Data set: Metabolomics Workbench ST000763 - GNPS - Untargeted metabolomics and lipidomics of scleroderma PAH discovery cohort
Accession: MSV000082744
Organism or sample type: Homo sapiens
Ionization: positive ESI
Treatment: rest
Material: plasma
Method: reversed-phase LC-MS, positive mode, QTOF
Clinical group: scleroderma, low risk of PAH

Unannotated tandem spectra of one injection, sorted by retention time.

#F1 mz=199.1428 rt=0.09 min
181.0109 <24>
180.9682 <15>
158.0067 <47>
157.9674 <78>
157.0911 <48>
129.0988 <21>
116.9443 <23>
114.0236 <23>
98.9723 <100>
97.9884 <15>

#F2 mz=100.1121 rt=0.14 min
100.1086 <91>
83.0832 <84>
55.0548 <100>
53.0394 <4>

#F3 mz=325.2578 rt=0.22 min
308.2443 <24>
283.1623 <15>
280.0824 <15>
242.1762 <13>
238.1459 <24>
224.0994 <13>
223.0988 <23>
208.1600 <55>
180.1653 <20>
88.1091 <100>

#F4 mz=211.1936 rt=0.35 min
169.0963 <7>
127.0536 <5>
98.9807 <14>
88.1095 <100>

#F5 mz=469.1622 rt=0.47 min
469.1574 <100>
452.3251 <9>
452.1679 <43>
451.1664 <4>
434.3142 <5>
416.3112 <8>
409.1623 <32>
396.1064 <10>
388.1938 <5>
332.1359 <5>

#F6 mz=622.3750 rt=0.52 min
622.3752 <100>
437.1928 <3>
404.2043 <6>
387.1791 <15>
219.1745 <67>
208.1374 <2>

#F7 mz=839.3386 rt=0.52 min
839.3387 <13>
453.1663 <100>
425.1359 <38>

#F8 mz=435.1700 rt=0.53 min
435.1693 <39>
418.2209 <100>
229.0013 <18>
183.0404 <6>
165.0293 <6>
136.0835 <9>
135.0800 <8>
121.0921 <7>
120.0891 <21>
119.0853 <27>

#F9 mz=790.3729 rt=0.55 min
790.3788 <25>
404.2047 <65>
387.1801 <100>
267.1228 <8>
105.0702 <5>

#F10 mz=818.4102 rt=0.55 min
818.4096 <25>
432.2375 <49>
415.2107 <100>
404.2067 <18>
387.1799 <29>
281.1381 <6>
135.0803 <3>
119.0855 <11>

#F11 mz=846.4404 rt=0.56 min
846.4395 <18>
432.2367 <54>
415.2102 <100>
397.2015 <6>
295.1179 <5>
281.1385 <16>
135.0802 <7>
119.0851 <15>

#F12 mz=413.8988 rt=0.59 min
397.2005 <16>
397.0648 <21>
313.1762 <14>
261.0997 <13>
135.0892 <9>
133.0641 <29>
129.0533 <15>
119.0859 <38>
100.1140 <100>
88.1153 <59>

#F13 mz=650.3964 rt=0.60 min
650.4038 <100>
454.1723 <3>
453.1639 <2>
438.1947 <2>
437.1953 <10>
432.2400 <8>
415.2119 <22>
236.1371 <5>
219.1740 <46>
119.0860 <5>

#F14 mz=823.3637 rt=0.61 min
823.3666 <33>
437.1939 <100>
409.1624 <21>

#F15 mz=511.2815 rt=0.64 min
511.2791 <100>
494.2204 <5>
493.3846 <3>
476.3472 <3>
476.2156 <3>
453.1647 <41>
437.2003 <3>
119.0800 <4>
97.0769 <90>

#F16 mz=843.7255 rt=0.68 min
453.1866 <34>
453.1678 <57>
437.2017 <63>
432.2338 <26>
429.3454 <29>
429.2737 <51>
428.2845 <30>
416.2212 <40>
415.2136 <100>
411.2332 <36>

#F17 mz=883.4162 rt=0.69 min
883.4176 <62>
469.2167 <100>
455.1669 <4>
453.1688 <16>
437.1930 <72>

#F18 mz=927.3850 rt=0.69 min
927.3840 <52>
867.3648 <32>
513.1799 <100>
453.1612 <11>

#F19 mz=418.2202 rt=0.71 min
418.2196 <100>
284.1468 <2>
249.1100 <2>
136.0848 <5>
135.0798 <6>
134.0706 <2>
133.0655 <3>
121.0925 <11>
120.0895 <41>
119.0860 <44>

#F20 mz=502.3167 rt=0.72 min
502.3119 <97>
415.2114 <10>
119.0859 <5>
88.1133 <100>

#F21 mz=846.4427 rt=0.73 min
846.4390 <14>
432.2370 <41>
415.2104 <100>
397.2013 <5>
295.1182 <4>
281.1385 <14>
135.0806 <6>
119.0857 <13>

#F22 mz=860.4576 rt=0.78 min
860.4484 <27>
446.2529 <54>
432.2369 <8>
429.2267 <100>
415.2104 <18>
281.1402 <4>
133.1009 <5>
119.0854 <6>

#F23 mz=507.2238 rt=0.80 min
507.2285 <11>
462.2204 <7>
451.1645 <100>
433.1499 <6>
395.1019 <24>
387.1935 <10>
377.0852 <6>
339.2543 <8>
331.1347 <10>
275.0738 <5>

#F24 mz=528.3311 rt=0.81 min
528.3279 <100>
511.3890 <3>
493.3907 <4>
468.1320 <12>
429.2243 <8>
415.2110 <8>
133.0980 <3>
119.0869 <7>
114.0908 <2>
100.1120 <11>

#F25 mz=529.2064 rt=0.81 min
529.2077 <80>
473.1475 <100>
409.1739 <15>

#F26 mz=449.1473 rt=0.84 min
449.1465 <99>
432.2417 <9>
431.3485 <8>
413.3350 <5>
403.3394 <10>
393.0841 <100>
389.3283 <6>
337.0216 <44>
260.9922 <12>
163.0129 <3>

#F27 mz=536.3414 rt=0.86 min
536.3340 <100>
519.3887 <5>
519.2244 <23>
501.3872 <9>
465.3944 <4>
454.1687 <22>
451.1616 <7>
395.1036 <8>
277.2206 <4>
100.1135 <10>

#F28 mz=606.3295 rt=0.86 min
606.3314 <100>
550.2682 <21>
451.1646 <40>
433.1516 <4>
395.1020 <5>
387.1960 <3>
377.0943 <1>
331.1297 <3>
100.1133 <4>

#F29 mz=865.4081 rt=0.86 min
865.4091 <51>
453.1628 <27>
451.2072 <100>
451.1516 <17>
450.2107 <5>
437.1950 <50>
434.1754 <6>

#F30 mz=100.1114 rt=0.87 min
100.1143 <100>
83.0876 <85>
55.0579 <99>
53.0412 <3>

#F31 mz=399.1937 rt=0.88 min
399.1919 <87>
343.1291 <100>
338.9599 <8>
299.1595 <10>
287.0675 <24>
283.1064 <5>
227.0461 <11>
199.0712 <6>
175.0171 <5>
119.0862 <22>

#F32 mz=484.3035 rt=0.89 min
484.3038 <100>
467.3686 <7>
449.3611 <6>
431.3517 <7>
413.3448 <4>
403.3565 <5>
251.1290 <5>
133.0659 <3>
100.1136 <13>
88.1135 <28>

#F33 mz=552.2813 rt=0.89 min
552.2831 <91>
535.3967 <3>
517.3870 <3>
496.2235 <12>
451.1635 <100>
433.1536 <10>
395.1012 <18>
387.1936 <9>
377.0909 <5>
331.1301 <11>

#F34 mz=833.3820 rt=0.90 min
833.3877 <40>
437.1932 <32>
435.1649 <4>
421.2087 <3>
419.1833 <100>

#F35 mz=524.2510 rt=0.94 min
524.2551 <16>
507.2255 <8>
451.1644 <100>
433.1528 <8>
395.1019 <27>
387.1939 <8>
377.0888 <7>
331.1302 <13>

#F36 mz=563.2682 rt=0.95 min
563.2679 <100>
561.4810 <1>
527.2825 <1>
519.1133 <1>
503.3046 <14>
503.2112 <3>
481.2385 <1>
459.1801 <2>
167.1565 <1>
59.0630 <9>

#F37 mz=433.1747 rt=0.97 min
433.1688 <9>
416.2150 <100>
282.1420 <12>
281.1376 <8>
136.0836 <7>
135.0803 <13>
134.0679 <3>
133.0640 <6>
120.0887 <17>
119.0855 <33>

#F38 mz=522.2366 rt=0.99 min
505.2204 <40>
449.1470 <100>
393.0867 <37>
385.1617 <6>
337.0257 <9>
265.1062 <4>
260.9944 <5>
105.0708 <6>

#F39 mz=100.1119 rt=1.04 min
100.1144 <86>
83.0876 <74>
55.0581 <100>

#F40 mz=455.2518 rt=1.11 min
455.2530 <100>
401.3257 <2>
395.1668 <3>
395.1300 <2>
391.3502 <2>
337.2005 <3>
59.0631 <54>

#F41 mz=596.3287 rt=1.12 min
596.3366 <74>
579.3091 <5>
465.1827 <5>
313.1439 <13>
284.1923 <4>
267.1717 <100>
211.1068 <20>
184.0739 <17>
155.0466 <12>
98.9849 <6>

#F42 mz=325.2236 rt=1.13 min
325.2220 <100>
308.2560 <7>
280.1626 <10>
265.1482 <6>
208.1708 <9>
180.1724 <5>
150.0271 <7>
149.0204 <8>
88.1136 <13>
59.0630 <72>

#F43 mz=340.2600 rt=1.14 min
340.2616 <83>
323.2566 <5>
323.1765 <8>
305.2466 <5>
305.1760 <5>
284.1073 <3>
267.1881 <7>
211.0983 <5>
74.0979 <100>

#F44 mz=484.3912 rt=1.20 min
484.3884 <64>
467.3710 <100>
449.3642 <49>
431.3514 <62>
421.3672 <18>
413.3377 <24>
403.3578 <31>
389.3400 <8>
88.1133 <28>
88.0770 <8>

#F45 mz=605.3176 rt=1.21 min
605.3218 <100>
574.3022 <7>
559.2896 <3>
547.3561 <3>
547.3391 <8>
545.2349 <2>
545.1343 <4>
520.3326 <2>
104.1070 <2>
59.0616 <5>

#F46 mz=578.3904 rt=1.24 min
578.3896 <14>
520.3377 <100>
502.3289 <7>
184.0729 <15>

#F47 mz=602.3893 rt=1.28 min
602.3921 <13>
544.3387 <100>
526.3269 <6>
184.0732 <10>

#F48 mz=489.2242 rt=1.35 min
489.2281 <100>
472.2771 <10>
431.1736 <3>
416.2164 <6>
415.2175 <3>
250.1159 <3>
249.1097 <5>
119.0872 <4>
105.0715 <3>
59.0632 <29>

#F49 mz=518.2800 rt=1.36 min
459.2475 <100>
455.1878 <7>
313.2740 <41>
146.9811 <25>
88.1133 <13>

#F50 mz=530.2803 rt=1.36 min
530.2860 <100>
518.3209 <4>
513.4185 <4>
471.2424 <3>
431.1735 <3>
389.2675 <44>
317.2670 <3>
281.2472 <6>
269.2256 <2>
100.1122 <14>

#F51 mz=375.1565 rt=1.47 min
375.1585 <100>
333.1861 <5>
317.1767 <19>
292.1313 <8>
256.9659 <8>
225.0863 <27>
173.0579 <48>
157.1007 <51>
142.0790 <26>
141.0672 <7>

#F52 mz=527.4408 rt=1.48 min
527.4370 <100>
510.3285 <4>
510.3013 <6>
502.2462 <2>
497.3398 <2>
455.1981 <4>
219.1746 <3>
184.0734 <6>
104.1081 <4>
59.0631 <21>

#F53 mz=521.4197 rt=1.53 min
521.4192 <100>
503.4091 <29>
503.3301 <30>
485.3954 <9>
462.2560 <22>
461.2567 <7>
391.3538 <10>
185.0767 <19>
184.0729 <71>
104.1083 <17>

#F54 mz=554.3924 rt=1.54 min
554.3931 <13>
496.3391 <100>
478.3288 <8>
184.0731 <14>

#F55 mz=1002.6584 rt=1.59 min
1002.6536 <100>
992.6742 <1>
991.6672 <21>
754.9936 <1>
534.2968 <2>
518.3206 <7>
510.3527 <1>
496.3388 <7>
478.3297 <1>
459.2493 <1>

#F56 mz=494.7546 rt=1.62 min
478.2251 <19>
477.2149 <90>
436.1726 <16>
435.1700 <100>
375.1872 <14>
229.0020 <64>
184.0732 <9>
183.0422 <17>
165.0291 <13>
88.1144 <31>

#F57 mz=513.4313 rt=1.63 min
496.3931 <44>
457.1516 <9>
328.2049 <100>
327.2014 <88>
221.1380 <4>
178.1153 <6>
177.1119 <13>
134.0897 <10>
133.0863 <32>
89.0608 <17>

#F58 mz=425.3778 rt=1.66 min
408.3398 <83>
240.1513 <85>
239.1480 <100>
195.1235 <3>
178.1149 <4>
177.1116 <7>
134.0893 <11>
133.0857 <26>
90.0643 <5>
89.0605 <19>

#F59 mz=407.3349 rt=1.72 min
407.3318 <100>
347.2563 <11>
347.1938 <39>
324.1640 <10>
239.1507 <63>
155.0078 <12>
133.0959 <10>
133.0860 <28>
89.0613 <20>
88.1143 <18>

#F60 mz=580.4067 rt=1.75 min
580.4066 <16>
522.3541 <100>
504.3442 <7>
184.0727 <11>
